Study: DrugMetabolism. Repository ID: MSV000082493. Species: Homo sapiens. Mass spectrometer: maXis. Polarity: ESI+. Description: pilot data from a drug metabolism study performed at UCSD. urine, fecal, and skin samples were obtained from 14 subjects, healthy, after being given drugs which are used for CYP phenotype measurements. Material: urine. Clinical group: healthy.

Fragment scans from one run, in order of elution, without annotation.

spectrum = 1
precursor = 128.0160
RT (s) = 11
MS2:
128.017 | 999
119.024 | 321
111.012 | 162
110.004 | 440
104.993 | 81
101.014 | 388
86.988 | 84
85.015 | 49
84.956 | 90

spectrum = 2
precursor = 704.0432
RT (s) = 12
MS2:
645.019 | 174
644.008 | 999
630.531 | 74
606.818 | 103
602.036 | 74
536.651 | 111
478.845 | 80
462.919 | 88
460.899 | 74
404.903 | 86
350.899 | 77
344.881 | 83
288.921 | 100
236.893 | 77

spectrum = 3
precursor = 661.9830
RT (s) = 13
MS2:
661.986 | 215
659.986 | 999
622.041 | 150
456.831 | 135
320.876 | 162
304.894 | 379
288.918 | 251
278.898 | 158
264.842 | 141
258.897 | 320
248.868 | 209
174.934 | 185
158.961 | 143
122.923 | 322

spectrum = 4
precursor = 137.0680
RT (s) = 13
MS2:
137.068 | 999
130.051 | 5
119.028 | 5
94.060 | 6
75.005 | 5

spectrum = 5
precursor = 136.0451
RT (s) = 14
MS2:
136.045 | 999
103.024 | 38
94.053 | 27
74.924 | 42

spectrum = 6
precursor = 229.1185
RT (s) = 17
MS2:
229.117 | 999
208.994 | 50
207.038 | 55
187.004 | 92
169.033 | 194
166.091 | 94
156.972 | 70
144.103 | 45
135.114 | 45
129.101 | 70
116.066 | 62
110.072 | 55

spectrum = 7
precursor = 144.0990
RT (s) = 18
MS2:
144.099 | 999
98.093 | 170

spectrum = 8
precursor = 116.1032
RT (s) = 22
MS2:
116.103 | 999
99.103 | 102

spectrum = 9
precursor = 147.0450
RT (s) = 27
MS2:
147.046 | 654
137.026 | 52
129.016 | 145
128.072 | 131
127.084 | 62
120.006 | 79
119.009 | 113
112.011 | 64
104.063 | 47
101.002 | 54
94.058 | 52
87.039 | 301
87.009 | 62
86.056 | 999

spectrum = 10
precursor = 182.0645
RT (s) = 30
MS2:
182.065 | 999
172.951 | 50
167.044 | 54
165.033 | 75
159.967 | 151
155.051 | 121
148.975 | 39
141.952 | 80
140.038 | 45
139.963 | 50
138.012 | 60
123.041 | 65
108.041 | 50
90.943 | 50

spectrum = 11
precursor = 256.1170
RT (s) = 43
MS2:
256.117 | 999
232.981 | 44
213.123 | 61
212.861 | 36
198.047 | 38
197.157 | 49
197.041 | 167
196.967 | 40
195.125 | 46
190.987 | 99
144.099 | 80
116.987 | 42
86.027 | 36
85.023 | 171

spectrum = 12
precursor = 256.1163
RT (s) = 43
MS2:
256.117 | 999
238.914 | 53
236.080 | 83
232.990 | 63
225.023 | 90
213.922 | 60
205.885 | 77
195.909 | 100
144.098 | 73
142.937 | 63
89.054 | 70
85.023 | 313

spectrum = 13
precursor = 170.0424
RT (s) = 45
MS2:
170.043 | 242
165.003 | 55
153.049 | 45
152.034 | 238
148.017 | 55
125.054 | 33
124.035 | 999
124.003 | 43
111.045 | 51
95.029 | 57
95.009 | 351
94.017 | 117
90.966 | 53

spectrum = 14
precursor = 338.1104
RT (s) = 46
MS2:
338.106 | 999
332.903 | 121
328.389 | 110
296.979 | 116
262.106 | 105
170.042 | 905
161.073 | 99
152.038 | 132
142.948 | 110
94.008 | 127

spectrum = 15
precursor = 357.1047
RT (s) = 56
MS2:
355.274 | 87
339.096 | 60
321.094 | 118
294.927 | 54
289.039 | 39
256.985 | 58
247.078 | 178
238.911 | 41
223.104 | 62
223.077 | 116
199.949 | 56
182.074 | 54
181.070 | 999
167.071 | 64

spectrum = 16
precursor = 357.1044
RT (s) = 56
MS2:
340.222 | 68
321.082 | 76
286.877 | 66
274.889 | 116
247.080 | 73
235.080 | 68
223.077 | 52
220.984 | 47
212.048 | 71
182.081 | 45
181.071 | 999
173.111 | 78
153.054 | 54
99.004 | 47

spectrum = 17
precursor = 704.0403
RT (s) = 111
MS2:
646.012 | 107
645.012 | 239
644.011 | 999
641.480 | 30
604.763 | 30
562.788 | 43
539.730 | 34
526.920 | 33
508.143 | 37
473.109 | 39
398.858 | 31
318.851 | 29
197.018 | 29
84.907 | 33

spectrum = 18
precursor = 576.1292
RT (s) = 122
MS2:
416.081 | 192
415.082 | 999
398.067 | 101
397.070 | 739
371.090 | 62
353.072 | 53
345.111 | 75
327.107 | 48
254.033 | 190
236.023 | 143
218.015 | 55
210.037 | 42
192.021 | 35
180.067 | 62

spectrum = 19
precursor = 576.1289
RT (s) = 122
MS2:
417.081 | 53
416.086 | 250
415.081 | 999
398.071 | 83
397.072 | 534
376.065 | 45
371.079 | 53
353.081 | 59
254.033 | 245
236.020 | 122
228.059 | 59
218.005 | 48
180.062 | 48
105.030 | 51

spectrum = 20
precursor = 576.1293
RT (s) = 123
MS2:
416.089 | 74
415.081 | 999
415.007 | 53
399.070 | 51
398.077 | 70
397.075 | 276
397.042 | 60
345.107 | 85
337.153 | 47
327.105 | 96
254.033 | 135
236.020 | 103
218.010 | 83
192.028 | 59

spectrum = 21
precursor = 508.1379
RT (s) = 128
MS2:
445.402 | 91
420.982 | 80
413.163 | 112
330.172 | 82
311.086 | 103
262.030 | 82
237.866 | 77
217.046 | 68
200.059 | 91
199.059 | 156
198.058 | 999
180.047 | 109
151.096 | 195
136.074 | 209

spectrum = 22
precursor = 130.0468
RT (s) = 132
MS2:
130.046 | 999
125.001 | 28
97.001 | 28
88.947 | 27
84.956 | 36
84.039 | 628
83.056 | 27

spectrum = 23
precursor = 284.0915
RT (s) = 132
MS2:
284.091 | 721
278.091 | 203
277.085 | 762
270.071 | 259
259.076 | 578
226.076 | 242
225.071 | 999
221.045 | 179
203.034 | 247
166.048 | 152
152.027 | 167
147.073 | 312
130.048 | 220
91.050 | 902

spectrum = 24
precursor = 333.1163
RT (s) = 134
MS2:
333.117 | 999
320.099 | 179
300.863 | 60
282.021 | 89
275.104 | 134
271.122 | 95
269.056 | 57
268.101 | 83
267.026 | 69
225.018 | 60
152.947 | 54
150.059 | 137
149.057 | 579
99.112 | 95

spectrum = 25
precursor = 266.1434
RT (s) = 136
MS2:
266.141 | 999
262.981 | 83
247.108 | 93
227.965 | 67
215.022 | 63
207.195 | 58
207.067 | 127
199.024 | 93
182.022 | 63
163.018 | 81
152.027 | 93
130.044 | 315
89.053 | 63
85.023 | 246

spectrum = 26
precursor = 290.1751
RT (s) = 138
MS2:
290.178 | 96
235.270 | 103
231.013 | 74
210.992 | 103
201.126 | 87
184.081 | 157
183.079 | 999
183.048 | 74
158.104 | 74
155.082 | 321
132.098 | 90
121.041 | 119
90.088 | 225
86.092 | 250

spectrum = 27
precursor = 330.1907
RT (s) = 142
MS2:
330.191 | 999
328.149 | 63
312.179 | 49
271.127 | 48
253.106 | 89
214.062 | 51
198.056 | 83
169.075 | 67
155.088 | 98
154.085 | 229
151.096 | 89
151.073 | 92
149.057 | 70
123.075 | 91

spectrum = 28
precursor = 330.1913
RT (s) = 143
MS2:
330.189 | 999
328.106 | 78
198.058 | 516
162.054 | 62
154.081 | 169
152.098 | 96
152.075 | 76
151.097 | 494
151.069 | 169
149.089 | 76
149.056 | 255
136.070 | 119
123.076 | 183
98.973 | 76

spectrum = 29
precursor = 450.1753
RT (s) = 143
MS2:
375.114 | 83
301.156 | 139
300.165 | 868
299.132 | 79
286.141 | 66
285.144 | 359
213.090 | 725
200.076 | 191
199.074 | 999
177.064 | 79
165.094 | 102
154.078 | 85
152.086 | 162
136.074 | 147

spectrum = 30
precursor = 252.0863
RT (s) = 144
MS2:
241.045 | 27
231.073 | 22
227.025 | 20
207.085 | 22
198.992 | 22
195.145 | 20
195.021 | 21
194.988 | 22
192.919 | 19
189.083 | 21
178.057 | 111
177.052 | 999
150.991 | 19
145.025 | 163

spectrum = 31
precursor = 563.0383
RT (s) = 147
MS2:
480.388 | 36
442.982 | 33
398.939 | 35
334.043 | 64
311.024 | 38
297.140 | 48
295.001 | 49
294.018 | 158
293.015 | 999
288.062 | 35
271.031 | 108
245.078 | 39
219.068 | 40
199.959 | 38

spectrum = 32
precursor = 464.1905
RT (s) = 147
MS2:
464.194 | 65
376.111 | 82
375.149 | 18
375.107 | 354
293.015 | 17
214.095 | 26
213.089 | 265
200.078 | 145
199.074 | 999
199.027 | 21
181.064 | 16
175.051 | 16
159.027 | 20
90.085 | 191

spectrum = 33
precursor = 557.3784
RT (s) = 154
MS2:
557.384 | 175
540.283 | 59
537.246 | 61
519.252 | 50
482.980 | 50
347.224 | 48
329.206 | 75
318.077 | 48
302.064 | 55
262.206 | 300
261.204 | 999
260.200 | 151
229.050 | 61
147.075 | 55

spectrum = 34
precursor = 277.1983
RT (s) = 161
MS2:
277.197 | 999
273.070 | 81
259.130 | 58
231.099 | 60
219.082 | 81
199.111 | 127
192.127 | 98
185.095 | 92
177.113 | 66
152.054 | 60
146.023 | 58
130.060 | 66
121.054 | 69
118.028 | 58

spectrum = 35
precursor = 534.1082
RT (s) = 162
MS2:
534.108 | 999
360.081 | 79
359.077 | 37
358.080 | 91
343.046 | 50
342.064 | 52
341.068 | 95
341.043 | 42
340.065 | 452
313.060 | 33
312.064 | 33
311.062 | 83
299.035 | 41
274.079 | 34

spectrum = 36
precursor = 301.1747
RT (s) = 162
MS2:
301.174 | 999
299.149 | 140
286.154 | 158
282.125 | 46
271.125 | 48
260.964 | 54
259.006 | 48
240.020 | 51
236.949 | 46
220.107 | 41
158.113 | 46
150.074 | 39
117.976 | 38
116.070 | 61

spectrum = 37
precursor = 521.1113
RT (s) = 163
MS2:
521.112 | 999
519.109 | 62
518.111 | 149
452.030 | 54
444.067 | 53
400.056 | 46
379.158 | 46
347.074 | 142
346.075 | 93
345.175 | 46
345.129 | 54
345.077 | 322
342.111 | 50
226.091 | 46

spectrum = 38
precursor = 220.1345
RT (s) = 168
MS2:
220.134 | 84
208.113 | 43
204.114 | 107
203.109 | 999
203.075 | 76
201.123 | 43
173.097 | 47
169.027 | 39
143.102 | 117
137.129 | 39
125.093 | 251
105.953 | 33
105.031 | 41
97.097 | 158

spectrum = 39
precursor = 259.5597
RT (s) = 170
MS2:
249.082 | 149
238.944 | 132
235.077 | 182
213.039 | 144
201.061 | 298
198.114 | 193
163.032 | 160
160.032 | 568
131.029 | 188
123.004 | 127
113.020 | 999
103.034 | 436
86.027 | 160
85.023 | 502

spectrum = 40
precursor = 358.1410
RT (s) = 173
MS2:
358.145 | 999
341.046 | 77
333.772 | 65
331.168 | 77
300.169 | 271
299.161 | 63
285.140 | 237
269.190 | 87
269.145 | 87
257.160 | 65
152.087 | 247
149.093 | 67
139.034 | 138
81.018 | 67

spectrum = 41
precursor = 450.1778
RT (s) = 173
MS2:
450.181 | 770
425.210 | 43
408.817 | 56
398.028 | 85
322.060 | 56
290.112 | 45
277.167 | 59
276.161 | 94
276.130 | 70
275.144 | 94
274.144 | 999
273.109 | 68
189.052 | 217
161.060 | 60

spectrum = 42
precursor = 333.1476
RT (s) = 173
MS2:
333.145 | 999
331.131 | 337
300.165 | 95
298.147 | 49
273.152 | 26
267.076 | 28
183.066 | 35
182.062 | 468
167.044 | 25
152.088 | 152
151.094 | 94
150.090 | 83
150.059 | 32
149.055 | 104

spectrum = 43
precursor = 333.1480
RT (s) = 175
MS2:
333.146 | 999
331.214 | 76
331.135 | 562
316.111 | 45
300.163 | 78
298.174 | 39
298.143 | 41
283.130 | 50
253.201 | 44
182.061 | 207
152.089 | 94
151.099 | 80
150.087 | 174
149.057 | 163

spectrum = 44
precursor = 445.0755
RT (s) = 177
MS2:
365.120 | 545
302.182 | 53
300.165 | 164
285.123 | 48
284.901 | 53
253.176 | 64
235.172 | 56
183.066 | 125
182.062 | 999
159.137 | 49
152.085 | 77
151.094 | 112
125.039 | 54
124.069 | 49

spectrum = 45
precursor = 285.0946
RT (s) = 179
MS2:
285.096 | 999
283.047 | 50
281.071 | 59
266.955 | 73
229.145 | 68
219.014 | 62
211.052 | 68
203.109 | 96
200.928 | 62
197.043 | 48
130.103 | 52
119.082 | 43
85.023 | 105
79.048 | 52

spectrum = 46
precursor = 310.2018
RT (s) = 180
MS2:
310.203 | 999
288.830 | 57
287.191 | 83
254.146 | 63
251.129 | 130
245.101 | 57
241.130 | 49
187.009 | 51
162.999 | 59
157.062 | 75
121.098 | 183
103.036 | 81
85.074 | 59
85.024 | 159

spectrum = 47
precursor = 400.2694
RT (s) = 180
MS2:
400.269 | 999
381.145 | 78
367.082 | 100
365.039 | 85
338.101 | 136
330.104 | 81
316.893 | 87
298.882 | 78
241.074 | 78
232.043 | 127
197.162 | 75
161.129 | 118
121.097 | 78
115.955 | 97

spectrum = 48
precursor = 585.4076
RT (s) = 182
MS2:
585.401 | 95
525.259 | 54
486.979 | 72
377.002 | 54
373.277 | 135
355.264 | 158
343.167 | 120
277.224 | 67
276.220 | 169
275.274 | 61
275.219 | 999
274.207 | 61
238.907 | 63
213.126 | 158

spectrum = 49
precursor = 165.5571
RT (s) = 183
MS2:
163.008 | 454
156.058 | 477
153.044 | 409
152.057 | 999
148.068 | 930
143.986 | 658
139.061 | 954
139.018 | 431
137.062 | 704
131.060 | 658
129.087 | 863
126.062 | 477
125.057 | 795
100.054 | 568

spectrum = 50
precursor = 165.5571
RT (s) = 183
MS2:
158.204 | 568
152.056 | 500
148.078 | 999
147.932 | 500
133.026 | 522
131.062 | 522
127.039 | 477
126.060 | 409
117.049 | 681
104.033 | 386
99.050 | 772
99.036 | 704
84.956 | 954

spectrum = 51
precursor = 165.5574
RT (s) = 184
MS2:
155.063 | 531
143.998 | 905
139.022 | 812
130.056 | 999
129.059 | 531
125.981 | 749
105.026 | 874
102.964 | 905

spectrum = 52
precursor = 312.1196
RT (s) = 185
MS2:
312.120 | 999
310.199 | 364
278.021 | 37
277.145 | 45
276.146 | 38
271.205 | 44
270.189 | 39
268.055 | 36
267.010 | 36
263.093 | 38
230.069 | 69
229.061 | 34
149.056 | 146
85.023 | 189

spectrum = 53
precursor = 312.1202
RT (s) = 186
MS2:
312.121 | 999
310.202 | 566
295.078 | 24
277.154 | 52
276.137 | 43
254.056 | 23
251.123 | 35
243.073 | 31
235.109 | 32
232.079 | 26
229.056 | 31
149.055 | 110
121.096 | 28
85.024 | 85

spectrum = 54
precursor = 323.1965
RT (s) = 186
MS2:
323.195 | 999
288.219 | 54
269.061 | 54
257.887 | 54
241.151 | 48
239.113 | 50
213.152 | 64
213.126 | 143
213.010 | 55
200.113 | 73
198.101 | 59
171.083 | 184
152.074 | 50
75.094 | 82

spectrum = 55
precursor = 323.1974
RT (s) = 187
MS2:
323.197 | 999
288.218 | 53
287.233 | 37
277.160 | 47
276.080 | 39
261.152 | 45
227.143 | 106
203.053 | 44
173.080 | 40
172.960 | 34
171.080 | 78
162.120 | 45
152.970 | 38
75.092 | 88

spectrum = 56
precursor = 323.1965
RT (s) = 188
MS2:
323.197 | 999
313.070 | 86
305.146 | 89
287.223 | 166
271.084 | 100
227.147 | 100
220.977 | 53
220.886 | 69
215.141 | 108
211.117 | 77
187.106 | 75
180.101 | 58
171.090 | 64
164.930 | 58

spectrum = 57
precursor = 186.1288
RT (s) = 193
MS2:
186.129 | 160
181.124 | 57
171.123 | 69
165.117 | 54
163.982 | 59
163.941 | 52
163.112 | 999
163.000 | 57
145.103 | 256
144.989 | 62
131.083 | 89
127.087 | 123
107.051 | 103
75.022 | 185

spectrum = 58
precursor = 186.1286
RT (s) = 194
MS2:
186.130 | 129
181.944 | 77
181.127 | 322
167.105 | 81
163.932 | 71
163.113 | 999
162.985 | 74
145.099 | 345
143.087 | 71
138.051 | 87
128.095 | 129
127.090 | 100
109.061 | 84
98.966 | 87

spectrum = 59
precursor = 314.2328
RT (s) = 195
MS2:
314.235 | 999
312.209 | 124
287.135 | 61
256.062 | 65
255.151 | 69
253.155 | 67
233.005 | 52
214.974 | 67
213.003 | 107
212.100 | 50
153.125 | 96
150.062 | 106
149.055 | 552
85.019 | 78

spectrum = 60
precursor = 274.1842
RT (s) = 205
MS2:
274.181 | 132
259.156 | 141
258.153 | 87
257.157 | 999
248.129 | 108
229.123 | 338
213.127 | 242
169.102 | 287
161.129 | 188
145.027 | 236
143.081 | 93
135.115 | 105
112.115 | 84
81.062 | 314

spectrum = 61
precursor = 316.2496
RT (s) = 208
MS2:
316.251 | 999
314.238 | 40
257.178 | 145
256.993 | 33
245.937 | 33
234.943 | 33
175.039 | 37
174.162 | 34
159.013 | 40
152.975 | 54
150.057 | 40
149.059 | 421
88.923 | 35
85.020 | 40

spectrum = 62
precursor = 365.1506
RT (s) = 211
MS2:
341.089 | 431
320.099 | 568
294.916 | 509
291.163 | 724
281.070 | 509
262.932 | 646
262.902 | 509
257.159 | 568
229.167 | 450
197.115 | 627
162.135 | 764
161.129 | 999
151.002 | 627
149.015 | 470

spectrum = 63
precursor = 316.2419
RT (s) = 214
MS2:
314.237 | 86
303.913 | 79
275.000 | 140
272.922 | 113
257.179 | 171
250.929 | 82
214.974 | 116
174.979 | 110
157.045 | 92
150.052 | 125
149.057 | 999
109.096 | 113
105.030 | 220
85.025 | 229

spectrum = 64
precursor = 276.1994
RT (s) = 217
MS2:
276.198 | 188
261.172 | 109
260.171 | 174
259.172 | 999
252.961 | 92
217.184 | 153
217.149 | 89
181.158 | 320
163.145 | 348
149.017 | 78
143.102 | 78
97.095 | 99
83.080 | 106
80.942 | 99

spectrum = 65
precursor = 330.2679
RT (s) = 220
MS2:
330.264 | 999
316.946 | 74
312.201 | 71
305.164 | 90
299.036 | 84
291.011 | 68
252.094 | 71
249.219 | 187
244.913 | 122
221.228 | 71
170.098 | 74
167.082 | 87
149.055 | 164
85.024 | 93

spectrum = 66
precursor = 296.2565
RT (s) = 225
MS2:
296.257 | 999
274.952 | 64
272.905 | 80
235.170 | 64
235.042 | 67
234.995 | 80
210.916 | 52
174.916 | 123
173.083 | 101
166.084 | 74
154.071 | 77
138.089 | 77

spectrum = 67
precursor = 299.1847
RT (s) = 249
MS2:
299.183 | 999
283.190 | 58
280.951 | 91
255.937 | 117
253.181 | 117
239.086 | 58
232.975 | 75
230.073 | 91
220.972 | 104
176.053 | 91

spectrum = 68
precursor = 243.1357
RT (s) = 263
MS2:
243.137 | 999
241.231 | 92
224.150 | 157
219.039 | 65
189.166 | 92
185.943 | 50
185.090 | 56
162.961 | 47
160.962 | 74
135.114 | 80
133.094 | 50
126.985 | 53
99.040 | 62

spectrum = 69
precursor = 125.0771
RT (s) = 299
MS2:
125.076 | 999
115.959 | 456

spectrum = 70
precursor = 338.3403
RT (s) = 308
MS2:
308.860 | 904
296.336 | 904
234.827 | 999
167.912 | 809
150.085 | 999
117.089 | 999

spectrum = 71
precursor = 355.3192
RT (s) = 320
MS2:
332.311 | 185
331.302 | 999
314.296 | 153
313.294 | 396
279.235 | 83
147.081 | 140
139.148 | 77
121.062 | 83
117.069 | 89
113.078 | 109
97.043 | 83
95.011 | 93
76.999 | 160
75.024 | 310

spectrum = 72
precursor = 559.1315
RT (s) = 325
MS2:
559.132 | 999
375.105 | 27
374.097 | 54
373.102 | 44
372.101 | 35
371.100 | 20
358.069 | 24
357.074 | 37
355.073 | 24
301.064 | 27
300.069 | 29
225.066 | 27
224.059 | 30
223.065 | 79

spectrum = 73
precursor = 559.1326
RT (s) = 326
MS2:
559.133 | 999
557.274 | 25
375.072 | 32
374.094 | 35
373.096 | 51
372.099 | 25
358.053 | 33
357.073 | 37
355.066 | 26
300.068 | 29
286.013 | 34
226.063 | 31
225.053 | 25
224.062 | 54

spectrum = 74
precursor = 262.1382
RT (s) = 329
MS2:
255.916 | 500
254.929 | 999
250.874 | 852
233.135 | 529
176.114 | 676

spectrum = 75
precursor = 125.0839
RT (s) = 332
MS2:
125.076 | 177
124.084 | 999

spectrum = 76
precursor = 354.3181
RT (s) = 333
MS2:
354.318 | 338
332.310 | 258
331.303 | 999
313.290 | 206
295.285 | 103
231.173 | 69
158.960 | 85
147.086 | 71
138.095 | 82
136.081 | 59
107.049 | 82
104.053 | 62
95.006 | 59
76.999 | 190

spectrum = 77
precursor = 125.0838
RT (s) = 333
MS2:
125.081 | 999
116.967 | 170
115.959 | 88
98.059 | 175

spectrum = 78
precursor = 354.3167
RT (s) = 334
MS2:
354.319 | 687
333.309 | 144
332.314 | 287
331.305 | 999
314.301 | 119
313.298 | 318
184.073 | 101
147.083 | 110
131.086 | 101
117.070 | 104
97.094 | 104
95.031 | 156
83.046 | 107
76.999 | 134

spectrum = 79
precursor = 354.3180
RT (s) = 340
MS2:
354.319 | 340
352.197 | 72
332.284 | 102
331.307 | 999
313.298 | 238
210.114 | 70
145.098 | 104
131.087 | 64
130.071 | 67
115.959 | 64
113.074 | 123
105.071 | 67
83.079 | 78
77.001 | 91

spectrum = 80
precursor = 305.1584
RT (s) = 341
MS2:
305.160 | 999
290.906 | 163
280.901 | 143
258.882 | 65
230.868 | 102
219.986 | 92
215.088 | 65
211.890 | 58
211.869 | 58
203.877 | 61
189.984 | 58

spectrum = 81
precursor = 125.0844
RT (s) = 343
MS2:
125.085 | 999
113.015 | 106
107.053 | 111

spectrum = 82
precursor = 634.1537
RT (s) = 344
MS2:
634.155 | 999
493.037 | 46
374.109 | 51
373.099 | 82
359.064 | 44
358.071 | 61
357.068 | 70
355.081 | 62
347.005 | 49
301.068 | 61
299.088 | 61
225.065 | 57
209.010 | 49
149.039 | 44

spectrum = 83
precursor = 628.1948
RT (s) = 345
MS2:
625.044 | 125
445.117 | 245
373.101 | 200
372.105 | 409
371.102 | 999
359.027 | 191
357.074 | 116
356.074 | 271
355.068 | 597
299.061 | 234
285.012 | 128
281.050 | 125
225.039 | 168
223.063 | 521

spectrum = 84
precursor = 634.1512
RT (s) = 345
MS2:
634.150 | 999
513.801 | 80
448.129 | 106
375.101 | 80
374.123 | 86
374.094 | 86
373.087 | 119
360.052 | 88
359.060 | 125
357.084 | 119
336.329 | 65
304.191 | 78
298.045 | 60
225.062 | 127

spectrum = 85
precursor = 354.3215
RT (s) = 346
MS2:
354.320 | 361
350.312 | 84
349.315 | 97
333.306 | 62
332.312 | 288
331.302 | 999
314.296 | 73
313.295 | 306
295.282 | 89
264.260 | 89
147.080 | 89
103.052 | 64
95.014 | 226
89.036 | 144

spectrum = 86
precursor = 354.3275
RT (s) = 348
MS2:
332.307 | 337
331.910 | 62
331.300 | 999
331.210 | 94
313.300 | 82
311.295 | 84
225.202 | 62
181.081 | 59
179.063 | 69
178.131 | 87
139.918 | 64
133.984 | 67
129.053 | 87
113.075 | 154

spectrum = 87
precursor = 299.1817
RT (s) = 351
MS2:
299.183 | 999
283.168 | 52
258.927 | 72
252.907 | 59
241.856 | 52
229.115 | 62
215.869 | 62
105.031 | 118
90.979 | 59
87.039 | 118
80.944 | 85

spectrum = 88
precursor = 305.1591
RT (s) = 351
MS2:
305.159 | 999
303.142 | 111
299.913 | 78
281.902 | 81
280.904 | 207
264.120 | 96
252.873 | 69
246.883 | 54
239.136 | 93
234.896 | 120
234.867 | 81
200.880 | 75
173.063 | 63
147.081 | 84

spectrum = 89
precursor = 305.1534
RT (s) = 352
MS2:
303.149 | 203
300.019 | 231
299.931 | 213
282.893 | 361
281.907 | 203
280.901 | 999
279.915 | 194
264.899 | 194
262.880 | 287
261.170 | 305
254.929 | 287
252.902 | 610
241.152 | 250
202.874 | 305

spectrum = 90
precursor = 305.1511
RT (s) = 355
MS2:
298.925 | 913
282.900 | 551
281.919 | 448
280.895 | 758
264.894 | 482
262.892 | 999
252.900 | 430
246.020 | 672
221.905 | 551
210.877 | 448
209.857 | 448
194.867 | 517
193.876 | 430
137.026 | 448

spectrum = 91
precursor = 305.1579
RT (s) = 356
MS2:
305.157 | 999
300.941 | 70
298.903 | 59
280.898 | 242
264.890 | 70
262.886 | 86
260.180 | 67
260.078 | 62
259.169 | 78
245.882 | 75
155.106 | 62
155.065 | 59
147.022 | 64
117.957 | 86
